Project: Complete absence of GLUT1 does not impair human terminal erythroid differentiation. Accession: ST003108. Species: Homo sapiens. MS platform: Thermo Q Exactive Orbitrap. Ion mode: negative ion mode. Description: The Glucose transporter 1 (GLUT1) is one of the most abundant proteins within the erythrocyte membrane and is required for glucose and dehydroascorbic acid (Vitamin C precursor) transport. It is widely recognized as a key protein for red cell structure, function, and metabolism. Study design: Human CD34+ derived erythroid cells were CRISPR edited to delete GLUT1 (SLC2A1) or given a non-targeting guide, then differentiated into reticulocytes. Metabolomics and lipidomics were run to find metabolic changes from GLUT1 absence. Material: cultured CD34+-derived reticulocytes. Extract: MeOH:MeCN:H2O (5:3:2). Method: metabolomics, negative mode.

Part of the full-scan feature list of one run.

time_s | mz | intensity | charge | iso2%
151 | 864.4478 | 9.0e3 | - | -
151 | 159.9413 | 6.6e3 | - | -
151 | 361.2626 | 3.9e4 | - | -
151 | 325.2859 | 3.0e4 | - | -
151 | 465.3068 | 2.1e4 | - | -
151 | 621.4369 | 2.0e4 | 1 | -
151 | 294.1347 | 1.9e4 | - | -
151 | 404.3280 | 1.9e4 | - | -
151 | 388.2817 | 1.5e4 | - | -
151 | 788.5448 | 1.5e4 | - | -
151 | 643.5754 | 1.4e4 | - | -
151 | 726.5436 | 1.4e4 | - | -
151 | 725.5298 | 1.2e4 | - | -
151 | 285.2434 | 8.8e3 | - | -
151 | 313.2383 | 8.6e3 | - | -
151 | 271.1185 | 8.6e3 | - | -
151 | 472.2587 | 8.4e3 | - | -
151 | 596.1213 | 7.3e3 | - | -
151 | 503.2086 | 7.3e3 | - | -
151 | 221.0813 | 6.7e3 | - | -
151 | 137.9852 | 6.6e3 | - | -
151 | 101.0592 | 6.3e3 | - | -
151 | 378.2756 | 6.2e3 | - | -
151 | 825.5489 | 5.8e3 | - | -
152 | 464.2777 | 3.9e4 | 1 | -
152 | 913.5809 | 3.3e4 | 1 | -
152 | 729.6253 | 1.1e4 | - | -
152 | 760.5143 | 9.8e3 | - | -
152 | 593.3923 | 8.5e3 | - | -
152 | 273.1342 | 7.3e3 | - | -
152 | 487.4186 | 7.1e3 | - | -
152 | 561.4369 | 6.7e3 | - | -
152 | 187.0602 | 6.6e3 | - | -
152 | 237.1491 | 6.1e3 | - | -
152 | 243.1597 | 6.1e3 | - | -
153 | 586.5311 | 6.9e3 | - | -
153 | 145.0493 | 7.4e3 | - | -
154 | 633.5283 | 1.3e4 | - | -
154 | 843.5933 | 6.2e3 | - | -
154 | 299.2589 | 3.2e4 | - | -
154 | 399.3225 | 2.6e4 | - | -
154 | 238.0944 | 7.4e3 | - | -
155 | 306.1345 | 4.6e4 | - | -
155 | 797.5336 | 3.7e4 | 1 | -
155 | 478.2936 | 3.7e4 | 1 | -
155 | 804.5700 | 1.6e4 | - | -
155 | 709.4630 | 1.4e4 | - | -
155 | 555.4413 | 1.4e4 | - | -
155 | 161.0443 | 1.0e4 | - | -
155 | 535.3505 | 9.6e3 | - | -
155 | 331.2838 | 8.8e3 | - | -
155 | 287.9940 | 8.3e3 | - | -
155 | 113.0593 | 7.9e3 | - | -
155 | 705.4787 | 7.7e3 | - | -
155 | 307.0774 | 7.3e3 | - | -
155 | 142.9738 | 6.6e3 | - | -
155 | 255.1962 | 6.5e3 | - | -
155 | 341.2696 | 2.2e4 | - | -
155 | 393.3004 | 1.9e4 | - | -
155 | 247.1700 | 1.7e4 | - | -
155 | 195.0442 | 1.2e4 | - | -
155 | 240.0764 | 6.9e3 | - | -
155 | 832.5129 | 6.8e3 | - | -
155 | 539.3253 | 6.7e3 | - | -
155 | 168.0291 | 6.6e3 | - | -
155 | 243.1234 | 6.2e3 | - | -
155 | 491.3161 | 2.8e4 | - | -
155 | 288.0724 | 6.5e3 | - | -
156 | 461.1156 | 2.6e4 | 1 | -
156 | 736.5273 | 1.5e4 | - | -
156 | 171.0652 | 8.8e3 | - | -
156 | 787.5320 | 8.6e3 | - | -
156 | 677.4488 | 7.6e3 | - | -
156 | 393.3120 | 7.3e3 | - | -
156 | 118.8982 | 7.0e3 | - | -
156 | 749.5752 | 6.8e3 | - | -
156 | 357.2463 | 5.7e3 | - | -
156 | 419.3004 | 1.4e4 | - | -
156 | 584.5156 | 1.1e4 | - | -
156 | 503.2086 | 8.5e3 | - | -
156 | 72.9914 | 8.5e3 | - | -
156 | 199.0061 | 8.1e3 | - | -
156 | 401.2179 | 7.8e3 | - | -
156 | 158.0810 | 6.8e3 | - | -
156 | 734.5535 | 6.1e3 | - | -
156 | 561.4366 | 6.0e3 | - | -
157 | 409.2718 | 7.9e3 | - | -
157 | 369.3008 | 6.5e3 | - | -
157 | 301.2171 | 3.8e4 | - | -
157 | 550.3147 | 3.6e4 | 1 | -
157 | 190.0136 | 7.2e3 | - | -
157 | 780.5914 | 7.2e3 | - | -
158 | 543.3241 | 5.6e4 | 1 | -
158 | 570.3440 | 3.8e4 | - | -
158 | 434.3179 | 3.8e4 | 1 | -
158 | 813.5451 | 2.7e4 | - | -
158 | 583.5125 | 2.4e4 | - | -
158 | 136.8973 | 1.9e4 | - | -
158 | 341.1969 | 1.9e4 | - | -
158 | 387.2028 | 1.2e4 | - | -
158 | 427.2185 | 1.1e4 | - | -
158 | 231.1749 | 9.7e3 | - | -
158 | 298.2468 | 7.8e3 | - | -
158 | 472.2583 | 7.6e3 | - | -
158 | 788.5811 | 6.4e3 | - | -
158 | 789.5252 | 5.8e3 | - | -
158 | 347.2617 | 1.1e4 | - | -
159 | 733.5501 | 1.4e4 | - | -
159 | 273.1343 | 7.6e3 | - | -
159 | 351.0722 | 6.7e3 | - | -
159 | 575.1062 | 2.0e4 | - | -
159 | 778.5706 | 1.1e4 | - | -
159 | 381.3736 | 6.3e3 | - | -
160 | 609.5280 | 5.4e4 | 1 | -
160 | 298.0459 | 3.4e4 | - | -
160 | 299.0437 | 3.1e4 | - | -
160 | 92.0200 | 1.9e4 | - | -
160 | 316.0742 | 1.6e4 | - | -
160 | 598.1303 | 1.4e4 | - | -
160 | 864.5759 | 1.2e4 | 1 | -
160 | 93.0174 | 1.1e4 | - | -
160 | 142.9235 | 9.2e3 | - | -
160 | 179.0550 | 5.6e3 | - | -
160 | 552.2024 | 5.0e3 | - | -
160 | 166.0393 | 6.8e4 | - | -
160 | 816.5757 | 4.7e4 | 1 | -
160 | 803.5637 | 3.7e4 | - | -
160 | 576.3305 | 1.5e4 | - | -
160 | 788.5219 | 1.5e4 | - | -
160 | 150.0078 | 1.4e4 | - | -
160 | 829.5769 | 1.1e4 | 1 | -
160 | 910.4538 | 1.0e4 | - | -
160 | 378.2757 | 9.5e3 | - | -
160 | 814.5505 | 8.4e3 | - | -
160 | 720.5380 | 8.2e3 | - | -
160 | 152.0340 | 7.0e3 | - | -
160 | 692.4710 | 6.8e3 | - | -
160 | 109.0392 | 6.8e3 | - | -
160 | 727.5470 | 6.0e3 | - | -
160 | 672.9559 | 5.6e3 | - | -
160 | 711.4474 | 4.4e4 | 1 | -
160 | 746.5132 | 3.9e4 | - | -
160 | 580.3593 | 3.1e4 | 1 | -
160 | 808.5133 | 2.9e4 | 1 | -
160 | 515.2138 | 2.2e4 | - | -
160 | 701.5343 | 1.4e4 | - | -
160 | 850.5596 | 1.2e4 | - | -
160 | 760.5135 | 8.4e3 | - | -
160 | 763.5879 | 6.9e3 | - | -
161 | 595.3724 | 1.0e4 | - | -
161 | 392.2918 | 6.2e3 | - | -
162 | 299.2589 | 2.8e4 | - | -
162 | 671.9491 | 1.9e4 | 2 | -
162 | 829.5348 | 7.8e3 | - | -
162 | 478.2936 | 4.0e4 | 1 | -
162 | 866.4641 | 1.9e4 | - | -
162 | 337.3113 | 1.8e4 | - | -
162 | 719.5342 | 1.7e4 | - | -
162 | 799.5487 | 1.2e4 | - | -
162 | 593.3921 | 1.2e4 | - | -
162 | 822.4381 | 1.1e4 | - | -
162 | 539.3251 | 7.9e3 | - | -
162 | 500.2778 | 5.9e3 | - | -
163 | 365.2459 | 1.2e4 | - | -
163 | 199.0062 | 7.5e3 | - | -
163 | 162.9126 | 6.7e3 | - | -
163 | 748.5684 | 3.0e4 | 1 | -
163 | 330.2913 | 1.4e4 | - | -
163 | 431.3173 | 1.1e4 | - | -
163 | 199.1331 | 9.5e3 | - | -
163 | 677.4488 | 9.3e3 | - | -
163 | 125.8987 | 9.0e3 | - | -
163 | 97.0643 | 7.9e3 | - | -
163 | 243.1234 | 7.8e3 | - | -
164 | 378.2925 | 3.1e4 | - | -
164 | 144.0442 | 1.5e4 | - | -
164 | 715.6099 | 1.3e4 | - | -
164 | 221.0813 | 8.3e3 | - | -
164 | 145.0493 | 8.1e3 | - | -
164 | 727.5476 | 7.5e3 | - | -
164 | 549.3827 | 6.9e3 | - | -
164 | 103.0385 | 5.6e3 | - | -
164 | 571.5122 | 6.7e4 | 1 | -
164 | 715.5112 | 5.9e4 | - | -
164 | 773.5334 | 5.4e4 | 1 | -
164 | 393.3011 | 3.1e4 | - | -
164 | 762.5852 | 2.7e4 | - | -
164 | 724.5236 | 2.6e4 | - | -
164 | 125.0230 | 1.6e4 | - | -
164 | 223.7974 | 1.1e4 | - | -
164 | 161.9344 | 1.0e4 | - | -
164 | 171.0652 | 9.4e3 | - | -
164 | 337.2054 | 9.1e3 | - | -
164 | 237.1491 | 8.4e3 | - | -
164 | 271.2277 | 6.8e3 | - | -
164 | 72.9915 | 6.7e3 | - | -
164 | 221.0665 | 6.3e3 | - | -
164 | 124.0389 | 5.9e3 | - | -
164 | 787.6723 | 7.1e3 | - | -
164 | 118.0283 | 6.7e3 | - | -
164 | 843.5922 | 6.4e3 | - | -
165 | 437.3271 | 2.8e4 | - | -
165 | 378.3035 | 8.8e3 | - | -
165 | 113.0229 | 7.3e3 | - | -
165 | 741.5268 | 5.3e4 | - | -
165 | 508.3403 | 1.4e4 | - | -
165 | 637.4104 | 1.3e4 | - | -
165 | 586.3555 | 1.2e4 | - | -
165 | 867.4665 | 1.1e4 | - | -
165 | 852.5723 | 9.0e3 | - | -
165 | 720.5379 | 6.1e3 | - | -
166 | 663.4875 | 1.2e4 | - | -
166 | 832.6068 | 9.8e3 | - | -
166 | 327.2540 | 8.8e3 | - | -
166 | 381.3373 | 1.5e4 | - | -
166 | 761.5815 | 6.6e4 | - | -
166 | 558.3329 | 6.5e4 | 1 | 39
166 | 698.9720 | 5.1e4 | - | -
166 | 684.9567 | 4.1e4 | - | -
166 | 585.3514 | 3.8e4 | - | -
166 | 724.9879 | 3.4e4 | 2 | -
166 | 843.5509 | 3.0e4 | 1 | -
166 | 764.5565 | 2.6e4 | - | -
166 | 828.5730 | 2.5e4 | - | -
166 | 578.3461 | 2.0e4 | - | -
166 | 530.3249 | 1.7e4 | - | -
166 | 722.9721 | 1.4e4 | - | -
166 | 640.2923 | 1.3e4 | - | -
166 | 705.4788 | 1.2e4 | - | -
166 | 729.5630 | 1.1e4 | - | -
166 | 509.2606 | 1.1e4 | - | -
166 | 596.1210 | 1.0e4 | - | -
166 | 820.5540 | 1.0e4 | - | -
166 | 487.2681 | 9.4e3 | - | -
166 | 564.3301 | 8.3e3 | - | -
166 | 136.0390 | 6.4e3 | - | -
167 | 92.9264 | 9.6e3 | - | -
167 | 289.0868 | 8.0e3 | - | -
167 | 161.0443 | 8.7e3 | - | -
167 | 163.0601 | 7.7e3 | - | -
168 | 150.0006 | 1.3e4 | - | -
168 | 135.0491 | 1.0e4 | - | -
168 | 159.0287 | 8.4e3 | - | -
168 | 561.4372 | 8.2e3 | - | -
168 | 217.8532 | 7.7e3 | - | -
168 | 407.3161 | 3.4e4 | - | -
168 | 257.1392 | 8.3e3 | - | -
168 | 699.4770 | 6.8e4 | 1 | -
168 | 697.4628 | 5.5e4 | 2 | -
168 | 685.4621 | 5.1e4 | - | -
168 | 711.9800 | 4.9e4 | - | -
168 | 684.4552 | 4.3e4 | - | -
168 | 712.9875 | 3.6e4 | - | -
168 | 777.5628 | 2.5e4 | - | -
168 | 671.4471 | 2.4e4 | - | -
168 | 723.9805 | 2.3e4 | - | -
168 | 772.5286 | 2.2e4 | - | -
168 | 547.4213 | 2.2e4 | 1 | -
168 | 819.5514 | 1.9e4 | - | -
168 | 595.3718 | 1.3e4 | - | -
168 | 799.5498 | 1.2e4 | - | -
168 | 539.3255 | 1.1e4 | - | -
168 | 243.1234 | 1.0e4 | - | -
168 | 818.5847 | 1.0e4 | - | -
168 | 571.4364 | 1.0e4 | - | -
168 | 677.4490 | 9.3e3 | - | -
168 | 241.1077 | 9.2e3 | - | -
168 | 792.5585 | 8.8e3 | - | -
168 | 273.1342 | 8.7e3 | - | -
168 | 271.1186 | 8.5e3 | - | -
168 | 127.0386 | 8.4e3 | - | -
168 | 145.0857 | 8.3e3 | - | -
168 | 170.0447 | 8.3e3 | - | -
168 | 139.0386 | 7.6e3 | - | -
168 | 462.1170 | 7.4e3 | - | -
168 | 367.3576 | 7.0e3 | - | -
168 | 163.0389 | 6.2e3 | - | -
169 | 305.2484 | 5.1e4 | - | -
169 | 126.9998 | 2.8e4 | - | -
169 | 525.3099 | 1.1e4 | - | -
169 | 146.9646 | 9.1e3 | - | -
169 | 743.5419 | 9.0e3 | - | -
169 | 315.1450 | 6.8e3 | - | -
169 | 164.0341 | 6.3e3 | - | -
170 | 475.3904 | 2.4e4 | - | -
170 | 436.2827 | 1.9e4 | - | -
170 | 476.3850 | 1.3e4 | - | -
170 | 240.0764 | 1.2e4 | - | -
170 | 709.9647 | 1.1e4 | - | -
170 | 254.2203 | 1.0e4 | - | -
170 | 140.9848 | 9.3e3 | - | -
170 | 211.1332 | 9.0e3 | - | -
170 | 411.1694 | 8.6e3 | - | -
170 | 860.5411 | 8.6e3 | - | -
170 | 189.0579 | 8.5e3 | - | -
170 | 99.0436 | 8.3e3 | - | -
170 | 97.0643 | 8.1e3 | - | -
170 | 168.0291 | 8.1e3 | - | -
170 | 145.0493 | 7.9e3 | - | -
170 | 392.2917 | 6.6e3 | - | -
170 | 329.1604 | 6.2e3 | - | -
170 | 421.2955 | 3.7e4 | 1 | -
170 | 183.0441 | 3.1e4 | - | -
170 | 411.3476 | 9.2e3 | - | -
170 | 431.2110 | 8.9e3 | - | -
170 | 255.1963 | 8.9e3 | - | -
170 | 257.1028 | 7.8e3 | - | -
170 | 136.0389 | 7.5e3 | - | -
170 | 173.0628 | 6.9e3 | - | -
170 | 191.1068 | 2.6e4 | - | -
170 | 363.3271 | 2.2e4 | - | -
170 | 303.2328 | 9.7e3 | - | -
170 | 405.3036 | 9.0e3 | - | -
170 | 231.1749 | 8.5e3 | - | -
170 | 678.4533 | 7.9e3 | - | -
170 | 152.0340 | 7.7e3 | - | -
170 | 227.0919 | 7.0e3 | - | -
170 | 433.2627 | 6.9e3 | - | -
170 | 734.4761 | 6.4e3 | - | -
170 | 139.0135 | 5.9e3 | - | -
170 | 207.1383 | 5.8e3 | - | -
171 | 355.2854 | 2.8e4 | - | -
171 | 225.1489 | 1.0e4 | - | -
171 | 239.1284 | 1.0e4 | - | -
171 | 219.1019 | 6.9e3 | - | -
171 | 187.0601 | 6.3e3 | - | -
171 | 109.0392 | 6.3e3 | - | -
172 | 481.3320 | 4.8e4 | - | -
172 | 341.2695 | 3.6e4 | - | -
172 | 392.3194 | 1.7e4 | - | -
172 | 393.3120 | 9.5e3 | - | -
172 | 525.3099 | 6.9e3 | - | -
172 | 549.3828 | 8.8e3 | - | -
173 | 413.3382 | 3.5e4 | 1 | -
173 | 399.3225 | 4.1e4 | - | -
173 | 416.3126 | 1.7e4 | - | -
173 | 125.8987 | 1.2e4 | - | -
173 | 599.5004 | 1.1e4 | - | -
173 | 197.0134 | 8.4e3 | - | -
173 | 161.0992 | 7.3e3 | - | -
173 | 158.0810 | 6.8e3 | - | -
174 | 153.0909 | 6.9e3 | - | -
174 | 127.0750 | 6.8e3 | - | -
174 | 705.5715 | 7.1e4 | - | -
174 | 614.3578 | 7.0e4 | - | -
174 | 536.3804 | 6.1e4 | - | -
174 | 791.5424 | 2.2e4 | - | -
174 | 535.3506 | 1.2e4 | - | -
174 | 745.1377 | 1.1e4 | - | -
174 | 625.5164 | 7.5e3 | - | -
174 | 287.1135 | 7.2e3 | - | -
174 | 227.1283 | 5.6e3 | - | -
175 | 598.4969 | 2.6e4 | - | -
175 | 215.0320 | 1.6e4 | - | -
175 | 788.5449 | 1.0e4 | - | -
175 | 600.4932 | 1.0e4 | - | -
175 | 529.2796 | 9.6e3 | - | -
175 | 111.0072 | 7.2e3 | - | -
175 | 237.1490 | 6.6e3 | - | -
175 | 194.0483 | 6.5e3 | - | -
175 | 229.1441 | 5.4e3 | - | -
175 | 110.9985 | 2.2e4 | - | -
175 | 199.0061 | 1.5e4 | - | -
175 | 457.2575 | 1.4e4 | - | -
175 | 152.8852 | 1.1e4 | - | -
175 | 867.4661 | 7.6e3 | - | -
175 | 139.9975 | 7.3e3 | - | -
175 | 471.2726 | 6.2e3 | - | -
175 | 297.1527 | 6.1e4 | 1 | 13
175 | 187.0965 | 5.8e4 | - | -
175 | 150.8882 | 4.7e4 | - | -
175 | 194.9049 | 4.7e4 | - | -
175 | 138.8887 | 4.4e4 | - | -
175 | 180.0325 | 3.2e4 | - | -
175 | 266.1513 | 2.5e4 | - | -
175 | 118.8981 | 2.4e4 | - | -
175 | 397.2540 | 2.3e4 | - | -
175 | 822.6491 | 2.0e4 | - | -
175 | 248.9729 | 2.0e4 | - | -
175 | 462.2986 | 1.9e4 | - | -
175 | 340.2030 | 1.7e4 | - | -
175 | 120.8952 | 1.1e4 | - | -
175 | 616.3585 | 9.0e3 | - | -
175 | 195.9049 | 7.2e3 | - | -
175 | 152.0010 | 7.1e3 | - | -
175 | 125.0957 | 7.0e3 | - | -
176 | 569.3281 | 3.3e4 | 1 | -
176 | 323.2202 | 2.7e4 | - | -
176 | 537.3821 | 2.0e4 | - | -
176 | 605.3980 | 1.7e4 | - | -
176 | 353.1632 | 1.5e4 | - | -
176 | 515.2811 | 1.5e4 | - | -
176 | 513.3569 | 1.3e4 | - | -
176 | 483.2777 | 1.3e4 | - | -
176 | 288.0721 | 1.1e4 | - | -
176 | 240.0636 | 1.0e4 | - | -
176 | 313.1648 | 1.0e4 | - | -
176 | 542.3002 | 7.0e3 | - | -
176 | 351.2203 | 5.7e4 | 1 | -
176 | 301.2380 | 3.8e4 | - | -
